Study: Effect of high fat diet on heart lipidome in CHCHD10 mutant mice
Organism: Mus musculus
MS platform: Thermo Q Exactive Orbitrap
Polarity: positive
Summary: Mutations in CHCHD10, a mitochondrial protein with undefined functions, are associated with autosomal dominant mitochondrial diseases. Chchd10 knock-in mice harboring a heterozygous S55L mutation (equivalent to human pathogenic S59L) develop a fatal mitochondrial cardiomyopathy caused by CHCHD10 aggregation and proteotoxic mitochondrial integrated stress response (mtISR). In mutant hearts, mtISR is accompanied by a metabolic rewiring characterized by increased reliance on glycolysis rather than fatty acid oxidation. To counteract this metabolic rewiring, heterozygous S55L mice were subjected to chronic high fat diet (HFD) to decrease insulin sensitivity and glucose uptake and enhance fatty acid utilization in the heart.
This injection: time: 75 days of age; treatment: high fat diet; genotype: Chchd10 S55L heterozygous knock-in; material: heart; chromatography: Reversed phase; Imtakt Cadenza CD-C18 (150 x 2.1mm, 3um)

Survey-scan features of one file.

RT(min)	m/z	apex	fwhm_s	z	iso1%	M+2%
2.73	443.2326	6.4e5	16	1	33	6
2.77	384.2741	1.3e6	10	1	22	3
2.79	360.2741	2.6e6	11	1	22	3
2.92	266.1516	3.3e5	11	1	16	6
2.94	342.2638	4.7e5	12	1	20	-
2.96	368.2795	4.5e5	10	1	21	-
3.21	386.2894	3.5e6	11	1	20	3
3.21	583.2544	1.3e6	10	1	35	-
3.27	368.2787	1.8e6	10	1	27	-
3.27	414.2143	5.2e5	10	-	-	-
3.27	331.0011	2.9e5	5	-	-	-
3.29	449.3475	4.6e6	8	1	24	3
3.29	768.5363	1.1e6	6	1	58	-
3.29	327.0072	7.9e5	10	-	-	-
3.29	491.3943	3.4e5	7	-	-	-
3.29	505.4104	2.9e5	11	-	-	-
3.29	425.2287	2.5e5	19	-	-	-
3.31	394.2681	8.4e5	8	1	32	-
3.31	329.0041	8.0e5	10	-	-	-
3.31	751.5094	4.5e5	6	1	74	-
3.33	477.4149	6.1e5	11	-	-	-
3.33	435.3318	3.6e5	10	-	-	-
3.33	398.2403	3.4e5	6	-	-	-
3.33	852.6284	2.5e5	6	-	-	-
3.39	412.3047	2.8e6	11	1	29	-
3.39	372.3186	5.8e5	159	-	-	-
3.45	344.2787	2.6e6	10	1	23	3
3.45	453.1663	2.0e6	9	1	28	6
3.45	459.2478	5.2e5	9	1	42	-
3.45	546.2798	3.2e5	9	1	42	-
3.45	474.2841	3.1e5	10	-	-	-
3.47	502.3151	8.7e5	10	1	29	8
3.47	516.3309	6.3e5	10	1	27	8
3.47	488.2995	5.1e5	10	1	32	-
3.47	570.3161	4.8e5	11	1	34	-
3.47	437.1923	3.3e5	10	1	23	-
3.47	281.1377	2.8e5	9	-	-	-
3.49	473.2636	4.0e5	11	-	-	-
3.53	583.2539	4.6e6	11	1	37	7
3.53	583.7556	2.9e5	7	-	-	-
3.55	343.2948	4.6e5	9	1	23	-
3.55	301.2843	4.1e5	9	1	15	-
3.55	605.2358	3.1e5	11	-	-	-
3.61	302.2143	3.1e5	10	1	17	8
3.69	388.3050	3.1e6	13	1	24	3
3.69	288.2528	1.7e6	9	1	16	2
3.75	387.1925	3.3e6	9	1	22	3
3.75	432.2504	1.7e6	9	1	23	4
3.75	425.1483	9.2e5	9	1	23	7
3.75	488.3133	3.9e5	9	1	30	5
3.75	409.1744	3.8e5	9	1	24	-
3.75	331.1300	2.2e5	9	1	21	-
3.90	370.2948	5.5e6	10	1	23	3
3.94	565.2703	2.5e5	11	1	24	-
3.94	304.2994	2.3e5	9	1	26	-
4.08	414.3209	2.5e6	14	1	26	-
4.14	392.2540	9.6e5	7	1	23	3
4.14	493.3745	7.0e5	10	1	32	6
4.16	396.3104	2.6e6	10	1	26	3
4.27	583.2548	1.3e6	10	1	38	8
4.31	478.3213	1.6e6	10	1	37	7
4.31	570.2824	6.0e5	10	1	32	6
4.37	541.2706	4.8e5	11	1	25	4
4.41	542.3239	3.2e5	9	1	32	7
4.43	440.3367	2.1e6	11	1	29	2
4.43	464.3370	2.4e5	10	1	32	-
4.45	361.2734	1.0e6	10	1	26	4
4.45	621.3033	7.4e5	10	1	34	8
4.45	280.2633	4.4e5	9	1	23	-
4.45	643.2852	4.4e5	10	1	32	8
4.45	298.2739	3.3e5	9	1	17	-
4.45	603.2927	3.0e5	10	1	32	7
4.49	437.3736	3.3e5	10	1	29	7
4.62	490.3525	3.2e5	9	1	31	6
4.72	468.3681	4.2e5	9	1	29	5
4.74	518.3239	5.8e5	12	1	32	9
4.76	288.2529	2.7e6	7	1	18	2
4.76	310.2349	9.5e5	7	1	16	-
4.76	396.3104	4.6e5	14	1	26	-
4.81	567.2861	9.4e5	11	-	-	-
4.85	329.3159	2.3e5	11	1	19	-
4.89	371.3260	2.3e5	10	-	-	-
4.95	417.3396	1.3e6	15	-	-	-
4.97	337.2730	5.4e5	7	1	23	-
4.97	466.3523	2.4e5	17	1	30	-
4.99	494.3232	6.7e5	10	1	29	-
4.99	624.4666	2.9e5	8	1	41	-
5.01	590.3205	2.6e6	8	1	30	7
5.01	468.3077	1.2e6	8	1	22	4
5.01	606.2944	8.1e5	6	1	33	9
5.03	422.3255	3.6e5	8	1	30	-
5.05	416.3361	5.2e6	15	-	-	-
5.05	593.3009	5.4e5	10	1	42	10
5.07	800.5709	2.7e5	9	1	45	16
5.13	756.5452	4.2e5	10	1	41	14
5.17	332.3303	5.5e5	8	1	25	-
5.17	655.3146	2.9e5	8	1	39	-
5.19	340.3202	4.4e5	7	1	23	-
5.19	258.2785	2.7e5	12	1	24	-
5.21	712.5189	8.2e5	8	1	50	11
